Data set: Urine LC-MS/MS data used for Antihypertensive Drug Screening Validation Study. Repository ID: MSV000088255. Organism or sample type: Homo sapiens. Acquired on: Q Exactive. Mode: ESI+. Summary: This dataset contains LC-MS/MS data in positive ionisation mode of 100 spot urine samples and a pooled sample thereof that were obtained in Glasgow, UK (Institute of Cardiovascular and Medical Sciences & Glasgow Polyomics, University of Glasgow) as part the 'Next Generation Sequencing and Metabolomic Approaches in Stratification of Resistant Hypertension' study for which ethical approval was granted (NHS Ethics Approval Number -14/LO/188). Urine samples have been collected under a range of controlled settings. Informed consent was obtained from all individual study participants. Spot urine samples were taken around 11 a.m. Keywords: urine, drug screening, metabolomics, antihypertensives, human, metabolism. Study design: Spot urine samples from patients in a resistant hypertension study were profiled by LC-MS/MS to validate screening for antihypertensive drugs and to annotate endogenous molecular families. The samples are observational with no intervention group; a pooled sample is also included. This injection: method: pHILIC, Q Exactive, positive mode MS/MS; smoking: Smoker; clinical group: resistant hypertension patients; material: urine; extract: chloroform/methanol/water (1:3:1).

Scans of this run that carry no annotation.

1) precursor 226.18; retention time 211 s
LARGE	55.054; 67.054; 69.070; 79.054; 81.070; 91.054; 93.070; 95.086; 105.070; 107.085; 121.101; 131.086; 163.149; 173.133; 191.144; 209.153; 226.181
SMALL	53.039; 97.065; 114.092; 117.069; 147.117

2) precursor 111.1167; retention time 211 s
LARGE	53.002; 55.054; 69.070
SMALL	57.070; 83.060

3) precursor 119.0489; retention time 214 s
LARGE	65.039; 91.054; 119.049

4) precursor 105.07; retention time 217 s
LARGE	53.039; 79.054; 103.054; 105.070
SMALL	92.959

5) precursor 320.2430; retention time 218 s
LARGE	55.054; 59.049; 69.070; 111.116; 129.128; 199.169
SMALL	51.008; 53.003; 57.070; 67.054; 97.854; 109.101; 190.091; 215.164; 218.799

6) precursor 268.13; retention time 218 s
LARGE	98.984; 119.050; 120.053
SMALL	57.070; 69.033; 91.054; 92.057; 116.995

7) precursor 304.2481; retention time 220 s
LARGE	55.054; 69.070; 111.116; 199.168
SMALL	53.002; 83.086

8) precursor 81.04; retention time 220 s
LARGE	53.998; 54.034

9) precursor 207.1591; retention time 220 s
LARGE	55.055; 57.070; 71.049; 89.060; 101.096; 105.070; 124.087; 133.086; 151.096; 165.113
SMALL	83.060; 83.086; 91.054; 107.060; 107.071; 111.044; 119.050; 129.858; 130.087; 145.122; 148.087; 166.097

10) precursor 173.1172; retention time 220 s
LARGE	67.054; 71.049; 85.065; 95.050; 113.060; 131.086
SMALL	53.002; 55.054; 57.070; 65.990; 77.953; 91.054; 92.033; 105.070; 129.070; 130.160; 131.070

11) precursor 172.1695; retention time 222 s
LARGE	60.044; 116.107; 130.159; 172.169
SMALL	53.003; 57.070; 62.929; 67.054; 74.096; 107.951; 109.101; 112.048; 121.967; 126.110; 130.967

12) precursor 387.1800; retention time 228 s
LARGE	79.055; 91.054; 105.070; 119.050; 121.065
SMALL	53.039; 65.039; 69.034; 93.070; 95.049; 103.055

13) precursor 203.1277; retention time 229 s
LARGE	59.050; 87.044; 101.060; 111.044; 185.117
SMALL	50.040; 57.070; 83.049; 93.001; 101.023; 105.070; 117.070; 158.153

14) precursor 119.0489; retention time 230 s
LARGE	65.039; 91.054; 119.050
SMALL	63.979; 109.064

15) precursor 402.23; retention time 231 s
LARGE	91.054; 119.050; 158.155; 172.169; 267.121; 387.178; 388.185
SMALL	65.039; 105.071; 143.020; 153.128; 164.038; 183.101; 210.900; 211.098; 233.915; 237.113; 268.126; 280.156; 328.123; 330.139; 389.190

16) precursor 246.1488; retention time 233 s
LARGE	94.065; 111.044; 146.060; 186.091; 204.102; 246.149
SMALL	55.055; 56.950; 67.054; 83.049; 115.039; 158.096; 171.101; 198.876; 229.216

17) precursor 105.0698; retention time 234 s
LARGE	53.039; 79.054; 103.055; 105.070
SMALL	82.976

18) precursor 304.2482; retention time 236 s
LARGE	55.055; 69.070; 111.116; 199.168
SMALL	53.003; 67.054; 71.049; 83.085

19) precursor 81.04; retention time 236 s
LARGE	53.998; 54.034

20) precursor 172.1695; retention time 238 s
LARGE	60.044; 116.107; 130.159; 172.169
SMALL	53.002; 57.070; 74.096; 86.097; 131.887

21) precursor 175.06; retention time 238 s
LARGE	68.997; 87.008; 91.054; 105.018; 105.070; 119.050; 129.018; 133.049; 157.050
SMALL	59.049; 115.039; 131.086

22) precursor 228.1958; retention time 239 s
LARGE	55.054; 67.054; 69.070; 79.054; 81.070; 83.085; 91.054; 93.070; 95.085; 97.101; 109.101; 119.085; 123.116; 175.149; 193.160; 210.112; 211.170
SMALL	53.003; 97.065; 105.070; 137.096; 228.196

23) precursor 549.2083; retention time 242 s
LARGE	182.085; 195.092; 223.087; 225.101; 251.082; 269.090; 301.116
SMALL	128.062; 154.065; 155.062; 156.081; 167.072; 168.080; 178.065; 180.081; 181.076; 196.075; 197.084; 197.108; 198.093; 224.096; 257.129

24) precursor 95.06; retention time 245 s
LARGE	53.998; 54.034; 95.060
SMALL	67.054; 68.050

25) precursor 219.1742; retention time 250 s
LARGE	53.039; 67.054; 79.054; 81.070; 83.049; 91.054; 93.070; 95.086; 105.070; 107.086; 117.070; 119.048; 119.085; 121.101; 129.070; 131.086; 133.100; 145.100; 159.118; 201.164; 219.173
SMALL	55.054

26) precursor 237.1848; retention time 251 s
LARGE	59.049; 62.929; 65.039; 67.054; 79.054; 81.070; 91.054; 93.070; 95.086; 105.070; 107.086; 109.101; 119.050; 119.085; 131.086; 145.101; 159.118; 189.882; 201.164; 212.898; 219.173; 237.186

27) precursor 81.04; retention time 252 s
LARGE	53.998; 54.034
SMALL	53.039; 79.054

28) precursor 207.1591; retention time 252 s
LARGE	55.055; 57.070; 59.049; 73.065; 89.060; 101.096; 147.080; 151.096
SMALL	53.003; 80.049; 83.085; 91.054; 105.070; 112.101; 124.088; 133.086; 145.124; 148.089; 161.097; 162.973; 165.113; 166.099

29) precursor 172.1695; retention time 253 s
LARGE	60.044; 116.107; 130.159; 172.169
SMALL	53.002; 55.054; 57.070; 62.929; 67.055; 71.049; 72.044; 74.096; 107.951; 109.101; 112.076; 116.846; 118.143; 129.862; 130.965; 155.106

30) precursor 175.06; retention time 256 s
LARGE	68.997; 87.008; 129.018; 133.049; 157.050
SMALL	59.049; 62.925; 105.018; 105.070; 115.039; 117.069; 119.084; 133.100

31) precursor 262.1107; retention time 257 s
LARGE	58.995; 76.021; 84.045; 91.054; 99.080; 118.033; 122.027; 130.050; 131.052; 164.037
SMALL	56.050; 79.054; 81.070; 86.989; 88.039; 105.001; 146.027; 149.095; 156.083; 216.104; 220.100; 244.132

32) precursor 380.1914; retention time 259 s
LARGE	67.055; 69.070; 79.055; 81.070; 95.085; 109.101; 123.117; 127.112; 151.111; 169.122; 187.133
SMALL	53.039; 55.054; 71.049; 85.029; 91.054; 93.070; 105.069; 107.086; 113.060; 141.128; 316.159

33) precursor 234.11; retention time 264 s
LARGE	62.929; 103.055; 131.049; 187.883; 210.899
SMALL	53.039; 169.871; 197.879

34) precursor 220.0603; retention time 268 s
LARGE	89.039; 91.054; 116.050; 117.057; 118.065; 146.060; 174.055; 187.883; 192.065; 220.060
SMALL	62.929; 65.039; 115.054; 117.034; 119.050; 145.053; 145.064; 160.039; 162.055; 173.048; 185.117; 196.882

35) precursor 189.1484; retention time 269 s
LARGE	53.039; 55.055; 59.049; 66.034; 67.054; 69.070; 71.049; 79.054; 81.070; 91.054; 93.070; 95.086; 97.065; 101.060; 107.060; 107.086; 109.101; 135.117; 148.087; 153.128
SMALL	53.003; 171.122

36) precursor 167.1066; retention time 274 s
LARGE	53.039; 55.055; 67.054; 69.070; 79.055; 81.070; 91.054; 93.070; 95.086; 111.081; 121.101; 149.097; 167.106
SMALL	75.044; 83.049; 95.050; 97.101; 103.055; 105.070; 107.086; 109.065; 139.112

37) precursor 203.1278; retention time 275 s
LARGE	53.039; 75.044; 79.054; 91.054; 93.070; 121.101; 149.097; 167.107
SMALL	55.055; 57.034; 67.055; 68.997; 69.070; 81.070; 95.049; 105.070; 107.086; 111.081; 185.118

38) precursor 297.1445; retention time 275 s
LARGE	67.054; 80.050; 82.065; 84.081; 122.060; 134.096; 146.097; 148.112; 150.091; 175.123; 192.102; 197.128; 237.123; 239.138; 255.134; 279.135
SMALL	56.050; 89.060; 94.065; 103.039; 251.139; 297.143

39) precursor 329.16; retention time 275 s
LARGE	53.039; 55.054; 67.055; 69.070; 79.054; 81.070; 85.029; 91.054; 93.070; 95.013; 95.086; 105.070; 107.086; 109.101; 119.085; 133.102; 135.117; 141.018; 153.128; 265.145; 293.136; 311.148

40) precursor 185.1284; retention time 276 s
LARGE	70.065; 98.060; 125.108; 126.092; 143.119; 185.129
SMALL	69.034; 93.070; 100.075

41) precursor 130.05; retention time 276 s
LARGE	56.050; 84.044; 130.050
SMALL	103.055

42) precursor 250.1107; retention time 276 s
LARGE	56.050; 58.995; 69.070; 76.021; 84.044; 86.990; 88.021; 88.039; 105.001; 122.027; 130.050; 146.027; 162.022; 164.037; 190.088; 191.073
SMALL	67.054; 101.042; 127.057; 145.068; 148.043; 173.064

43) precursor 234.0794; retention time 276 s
LARGE	58.995; 62.929; 71.049; 76.021; 101.023; 103.021; 118.032; 122.027; 146.027; 164.037; 187.883; 210.899
SMALL	73.028; 84.044; 86.989; 87.026; 105.001; 130.050; 147.030; 175.042; 192.069; 193.097

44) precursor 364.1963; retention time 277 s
LARGE	67.055; 69.070; 79.055; 81.070; 91.054; 93.070; 95.086; 107.086; 109.101; 135.117; 141.018; 153.128; 171.139
SMALL	53.039; 55.055; 85.029; 95.013; 97.065; 105.070; 113.024; 159.030; 311.149

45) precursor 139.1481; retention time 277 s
LARGE	55.054; 57.070; 69.070; 83.085
SMALL	53.002; 81.070; 97.101

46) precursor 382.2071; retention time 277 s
LARGE	55.055; 67.054; 69.070; 79.055; 81.070; 91.054; 93.070; 95.013; 95.086; 97.065; 105.070; 107.086; 109.101; 133.102; 135.117; 141.018; 153.128; 159.118; 171.139; 275.127; 293.136; 311.148

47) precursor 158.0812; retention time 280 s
LARGE	55.054; 83.049; 140.107
SMALL	53.039; 57.070; 70.065; 72.081; 102.091; 112.112; 158.081

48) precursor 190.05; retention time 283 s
LARGE	89.038; 116.050; 162.055; 190.049
SMALL	69.070; 72.081; 76.039; 110.060; 116.071; 134.060; 144.101

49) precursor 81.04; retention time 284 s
LARGE	53.998; 54.034
SMALL	79.054

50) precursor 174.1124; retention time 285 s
LARGE	86.059; 100.075; 156.102
SMALL	55.054; 56.050; 57.070; 64.927; 72.044; 86.096; 100.039; 109.949; 110.096; 115.095; 123.965; 128.107; 130.064; 146.060; 174.112

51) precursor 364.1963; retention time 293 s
LARGE	67.055; 69.070; 81.070; 93.070; 95.086; 107.086; 109.101; 135.117; 153.128; 171.139
SMALL	53.002; 53.039; 55.054; 79.054; 83.085; 85.029; 91.054; 95.013; 97.065; 105.070; 141.018; 167.107

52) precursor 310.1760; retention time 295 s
LARGE	84.045; 85.029; 91.054; 129.065; 130.050; 136.075; 147.077; 265.116
SMALL	56.050; 65.039; 79.054; 83.060; 101.070; 219.112; 247.108; 248.090

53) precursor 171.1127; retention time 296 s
LARGE	84.045; 108.081; 125.108; 130.050; 171.113
SMALL	55.054; 56.050; 57.057; 67.054; 69.070; 72.045; 84.081; 89.071; 107.086; 109.101; 112.076; 114.091; 126.092; 130.085; 142.087; 153.128; 154.087

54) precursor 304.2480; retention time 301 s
LARGE	55.054; 69.070; 111.116; 199.168
SMALL	53.002; 71.049; 83.086; 85.029

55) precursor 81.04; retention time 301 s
LARGE	53.998; 54.034
SMALL	59.055; 79.054

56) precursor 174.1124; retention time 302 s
LARGE	57.070; 86.060; 86.096; 100.039; 100.076; 128.107; 156.102
SMALL	55.055; 56.050; 64.927; 69.070; 70.065; 72.044; 90.055; 98.060; 109.948; 110.097; 123.965; 128.070; 130.064; 146.060; 174.112

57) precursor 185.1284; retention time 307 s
LARGE	70.065; 98.060; 125.108; 126.092; 185.129
SMALL	69.034; 93.070; 100.076; 143.118; 149.042

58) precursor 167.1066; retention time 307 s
LARGE	53.039; 75.044; 79.054; 85.065; 91.054; 93.070; 107.086; 109.064; 121.076; 121.101
SMALL	55.055; 70.065; 81.070; 95.086; 103.075; 105.070; 109.076; 111.081; 123.091; 125.108; 149.095; 167.107

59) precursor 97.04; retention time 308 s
LARGE	56.050; 69.045; 70.065; 97.040

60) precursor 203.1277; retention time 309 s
LARGE	53.039; 75.044; 79.054; 91.054; 93.070; 111.081; 121.101; 167.107
SMALL	55.055; 57.034; 81.070; 86.096; 105.033; 105.070; 107.086; 149.095; 185.117

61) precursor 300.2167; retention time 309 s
LARGE	69.070; 85.028; 89.059; 133.086; 139.112; 241.142; 300.216
SMALL	57.034; 60.081; 84.081; 111.116; 177.111; 283.178

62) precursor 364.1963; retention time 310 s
LARGE	67.055; 69.070; 79.054; 81.070; 91.054; 93.070; 95.085; 107.085; 109.101; 135.117; 141.018; 153.128; 171.139
SMALL	53.003; 53.039; 55.055; 85.029; 95.013; 97.065; 105.070; 159.028; 311.149

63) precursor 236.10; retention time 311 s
LARGE	62.929; 64.928; 189.880; 212.898
SMALL	130.050; 171.869; 194.888; 199.877
